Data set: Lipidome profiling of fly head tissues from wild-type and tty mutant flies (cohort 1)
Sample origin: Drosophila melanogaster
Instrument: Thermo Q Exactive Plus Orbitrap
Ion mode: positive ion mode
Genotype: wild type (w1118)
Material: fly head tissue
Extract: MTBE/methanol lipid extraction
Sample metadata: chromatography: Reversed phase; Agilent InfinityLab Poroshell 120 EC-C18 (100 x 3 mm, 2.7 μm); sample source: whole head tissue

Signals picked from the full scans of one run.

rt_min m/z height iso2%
14.60 612.182 6.2e4 -
14.60 656.563 5.8e4 -
14.60 619.603 5.6e4 -
14.60 400.254 5.3e4 -
14.61 651.399 4.3e5 -
14.61 315.123 2.6e5 -
14.61 395.331 1.1e5 -
14.61 654.604 8.1e4 -
14.61 681.586 7.5e4 -
14.61 361.184 7.3e4 -
14.61 638.656 6.5e4 -
14.61 664.551 5.7e4 -
14.61 701.254 5.3e4 -
14.62 376.342 7.7e4 -
14.63 782.604 1.7e5 -
14.63 680.704 1.4e5 -
14.63 597.488 1.4e5 -
14.63 846.293 1.4e5 -
14.63 520.509 1.2e5 -
14.63 640.624 7.7e4 -
14.63 861.742 6.8e4 -
14.63 610.614 6.1e4 -
14.64 654.557 1.6e5 -
14.64 763.631 1.6e5 -
14.64 692.655 1.1e5 -
14.64 826.633 1.0e5 -
14.64 722.630 1.0e5 -
14.64 728.603 7.8e4 -
14.64 468.514 7.4e4 -
14.64 790.621 6.3e4 -
14.64 427.378 6.3e4 -
14.64 714.625 5.5e4 -
14.64 564.989 4.9e4 -
14.65 994.821 3.4e5 -
14.65 796.666 1.4e5 -
14.65 694.719 1.2e5 -
14.65 608.598 7.6e4 -
14.66 547.473 3.0e5 -
14.66 776.616 2.1e5 -
14.66 824.698 1.7e5 -
